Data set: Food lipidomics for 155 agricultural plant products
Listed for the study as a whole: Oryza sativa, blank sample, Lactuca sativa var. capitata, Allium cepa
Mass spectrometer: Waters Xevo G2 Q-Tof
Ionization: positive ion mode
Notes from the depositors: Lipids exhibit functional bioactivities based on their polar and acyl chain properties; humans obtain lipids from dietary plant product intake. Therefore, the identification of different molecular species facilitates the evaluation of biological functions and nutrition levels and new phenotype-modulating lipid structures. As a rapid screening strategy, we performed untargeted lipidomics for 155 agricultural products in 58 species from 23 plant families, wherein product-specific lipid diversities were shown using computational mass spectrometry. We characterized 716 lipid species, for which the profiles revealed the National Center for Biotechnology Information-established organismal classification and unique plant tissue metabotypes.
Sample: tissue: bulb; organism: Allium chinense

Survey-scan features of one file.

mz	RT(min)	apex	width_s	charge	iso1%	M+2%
691.217	2.18	4.1e2	4	-	-	-
158.153	2.18	2.8e2	3	-	-	-
624.430	2.19	9.7e2	4	-	-	-
692.254	2.22	3.3e2	8	-	-	-
170.129	2.23	6.7e2	10	-	-	-
282.276	2.25	3.1e2	3	-	-	-
147.926	2.26	6.7e2	4	-	-	-
337.229	2.28	4.4e2	5	-	-	-
650.446	2.28	4.1e2	4	-	-	-
185.116	2.29	5.6e2	5	-	-	-
170.132	2.29	5.0e2	10	-	-	-
147.935	2.32	8.3e2	5	-	-	-
114.090	2.32	3.5e2	5	-	-	-
300.293	2.33	5.4e2	4	-	-	-
568.390	2.34	6.0e2	6	-	-	-
199.170	2.34	4.1e2	7	-	-	-
257.264	2.35	8.6e2	3	-	-	-
118.086	2.36	3.0e2	1	-	-	-
128.106	2.37	4.0e2	2	-	-	-
171.150	2.39	7.2e2	13	-	-	-
149.024	2.39	4.4e2	3	-	-	-
122.072	2.39	3.0e2	2	-	-	-
149.029	2.40	3.0e2	2	-	-	-
391.276	2.41	3.5e2	3	-	-	-
139.045	2.42	3.5e2	4	-	-	-
580.402	2.43	4.4e2	2	-	-	-
303.268	2.44	8.1e2	3	-	-	-
277.249	2.44	3.1e2	2	-	-	-
277.259	2.44	2.9e2	3	-	-	-
207.161	2.45	3.3e2	3	-	-	-
271.274	2.46	8.6e2	4	-	-	-
149.936	2.46	8.5e2	2	-	-	-
111.094	2.46	4.9e2	2	-	-	-
300.290	2.46	3.5e2	1	-	-	-
391.293	2.47	2.8e2	2	-	-	-
171.139	2.48	5.0e2	2	-	-	-
199.172	2.48	3.5e2	4	-	-	-
391.274	2.48	3.9e2	2	-	-	-
158.153	2.48	2.8e2	1	-	-	-
190.959	2.49	8.5e2	2	-	-	-
207.157	2.49	4.8e2	2	-	-	-
125.110	2.50	4.8e2	2	-	-	-
371.099	2.50	3.6e2	2	-	-	-
128.109	2.50	3.1e2	2	-	-	-
190.956	2.51	6.9e2	3	-	-	-
169.133	2.51	6.2e2	1	-	-	-
129.104	2.52	3.6e2	3	-	-	-
149.025	2.52	5.7e2	4	-	-	-
190.963	2.53	5.1e2	3	-	-	-
169.137	2.53	4.4e2	2	-	-	-
215.019	2.54	3.6e2	1	-	-	-
207.166	2.54	3.2e2	2	-	-	-
199.175	2.55	3.5e2	3	-	-	-
171.150	2.55	8.6e2	6	-	-	-
391.283	2.57	3.4e2	2	-	-	-
183.148	2.57	3.2e2	3	-	-	-
149.932	2.57	8.2e2	2	-	-	-
371.099	2.57	6.6e2	3	-	-	-
129.106	2.57	3.4e2	2	-	-	-
594.401	2.58	2.8e2	5	-	-	-
315.257	2.59	3.2e2	1	-	-	-
228.197	2.59	5.3e2	2	-	-	-
215.023	2.59	4.1e2	3	-	-	-
169.138	2.60	3.2e2	3	-	-	-
199.182	2.61	3.5e2	2	-	-	-
301.216	2.61	3.9e2	3	-	-	-
149.935	2.62	8.8e2	2	-	-	-
207.163	2.62	3.4e2	1	-	-	-
391.290	2.62	3.1e2	4	-	-	-
114.095	2.62	3.4e2	4	-	-	-
144.986	2.63	3.4e2	2	-	-	-
113.072	2.63	6.0e2	1	-	-	-
271.274	2.64	6.8e2	7	-	-	-
198.157	2.64	3.1e2	2	-	-	-
129.102	2.65	3.5e2	2	-	-	-
210.127	2.65	9.0e2	3	-	-	-
600.425	2.66	6.9e2	2	1	50	-
171.149	2.67	9.8e2	1	-	-	-
210.130	2.67	8.0e2	3	-	-	-
391.281	2.67	5.2e2	1	-	-	-
149.028	2.67	4.1e2	8	-	-	-
371.099	2.68	4.0e2	3	-	-	-
283.262	2.68	2.8e2	2	-	-	-
567.382	2.69	8.0e2	2	-	-	-
183.147	2.69	4.1e2	1	-	-	-
338.341	2.70	3.5e2	2	-	-	-
199.172	2.70	3.1e2	4	-	-	-
193.163	2.70	3.9e2	2	-	-	-
149.928	2.71	8.2e2	2	-	-	-
149.023	2.71	6.5e2	8	-	-	-
431.380	2.71	3.2e2	2	-	-	-
444.380	2.71	4.6e2	2	-	-	-
175.152	2.71	3.6e2	2	-	-	-
169.132	2.71	3.6e2	3	-	-	-
282.282	2.71	3.2e2	1	-	-	-
445.405	2.71	3.1e2	2	-	-	-
328.321	2.72	8.2e2	6	-	-	-
173.135	2.72	2.8e2	3	-	-	-
391.288	2.73	4.2e2	2	-	-	-
313.277	2.73	3.4e2	2	-	-	-
301.214	2.74	6.2e2	2	-	-	-
329.329	2.74	4.9e2	2	-	-	-
129.109	2.74	4.9e2	2	-	-	-
111.098	2.74	4.7e2	2	-	-	-
391.285	2.75	5.0e2	2	-	-	-
155.120	2.75	3.5e2	1	-	-	-
190.960	2.75	7.6e2	5	-	-	-
129.096	2.76	4.9e2	3	-	-	-
125.109	2.76	3.0e2	3	-	-	-
169.140	2.76	6.0e2	2	-	-	-
185.122	2.77	6.3e2	2	-	-	-
171.154	2.77	3.7e2	4	-	-	-
302.219	2.78	4.0e2	3	-	-	-
157.086	2.78	3.5e2	2	-	-	-
391.278	2.79	5.1e2	3	-	-	-
158.156	2.79	4.6e2	1	-	-	-
129.102	2.79	3.6e2	3	-	-	-
169.132	2.80	4.4e2	3	-	-	-
171.133	2.80	4.7e2	2	-	-	-
129.112	2.80	3.7e2	2	-	-	-
601.420	2.80	3.1e2	2	-	-	-
139.044	2.81	3.2e2	3	-	-	-
391.283	2.82	5.7e2	5	-	-	-
188.958	2.83	8.1e2	6	-	-	-
169.136	2.83	7.0e2	2	-	-	-
128.112	2.83	3.2e2	4	-	-	-
171.157	2.84	6.2e2	2	-	-	-
328.324	2.84	3.9e2	2	-	-	-
301.212	2.84	3.1e2	4	-	-	-
170.125	2.84	6.2e2	1	-	-	-
285.308	2.84	4.4e2	2	-	-	-
445.407	2.85	3.6e2	2	-	-	-
209.157	2.85	3.0e2	1	-	-	-
285.301	2.86	8.1e2	3	-	-	-
271.229	2.86	4.6e2	2	-	-	-
285.294	2.88	6.8e2	4	-	-	-
171.151	2.89	9.2e2	4	-	-	-
566.373	2.89	7.4e2	2	-	-	-
392.289	2.89	4.2e2	2	-	-	-
149.026	2.90	7.8e2	4	-	-	-
600.428	2.90	4.2e2	1	-	-	-
293.170	2.90	3.4e2	2	-	-	-
812.549	2.90	3.4e2	1	-	-	-
170.130	2.91	9.0e2	3	-	-	-
190.960	2.91	9.4e2	14	-	-	-
213.189	2.91	5.2e2	1	-	-	-
567.392	2.91	4.5e2	2	-	-	-
392.283	2.91	3.6e2	2	-	-	-
128.109	2.92	3.1e2	2	-	-	-
391.288	2.92	9.0e2	2	-	-	-
169.134	2.93	4.1e2	2	-	-	-
125.106	2.93	3.9e2	2	-	-	-
183.147	2.94	3.2e2	2	-	-	-
311.318	2.94	4.5e2	2	-	-	-
199.169	2.94	3.2e2	2	-	-	-
139.125	2.94	3.1e2	4	-	-	-
111.097	2.95	4.7e2	2	-	-	-
790.531	2.96	3.3e2	4	-	-	-
171.153	2.97	7.8e2	4	-	-	-
125.107	2.98	4.3e2	1	-	-	-
188.960	2.99	8.6e2	18	-	-	-
567.386	3.00	4.1e2	2	-	-	-
566.383	3.01	8.6e2	4	-	-	-
170.133	3.01	6.5e2	1	-	-	-
209.085	3.01	3.1e2	3	-	-	-
169.137	3.01	6.9e2	3	-	-	-
190.954	3.01	5.3e2	5	-	-	-
129.105	3.02	7.0e2	2	-	-	-
690.494	3.02	4.1e2	1	-	-	-
328.322	3.02	2.9e2	1	-	-	-
149.937	3.02	9.0e2	2	-	-	-
168.038	3.02	5.0e2	2	-	-	-
114.096	3.03	2.9e2	5	-	-	-
171.149	3.03	7.3e2	5	-	-	-
414.270	3.04	4.4e2	1	-	-	-
207.163	3.04	3.1e2	7	-	-	-
111.094	3.06	5.3e2	6	-	-	-
788.538	3.06	4.1e2	8	-	-	-
210.086	3.06	3.0e2	8	-	-	-
114.090	3.07	4.1e2	7	-	-	-
147.935	3.08	8.7e2	3	-	-	-
478.353	3.08	5.6e2	8	1	40	-
422.331	3.09	7.9e2	6	1	34	-
451.365	3.09	6.3e2	6	-	-	-
524.391	3.09	3.0e2	5	-	-	-
449.338	3.10	7.2e2	5	-	-	-
191.074	3.11	6.5e2	7	-	-	-
429.240	3.11	6.4e2	7	-	-	-
422.324	3.12	9.5e2	5	-	-	-
280.158	3.12	8.7e2	6	-	-	-
803.540	3.12	8.3e2	4	-	-	-
798.579	3.12	7.0e2	5	-	-	-
449.330	3.12	5.7e2	9	-	-	-
261.151	3.12	4.5e2	8	-	-	-
799.593	3.12	4.3e2	4	-	-	-
251.132	3.12	3.2e2	7	-	-	-
169.133	3.14	5.7e2	5	-	-	-
188.957	3.16	7.4e2	7	-	-	-
566.387	3.16	6.2e2	2	-	-	-
597.413	3.17	9.0e2	3	-	-	-
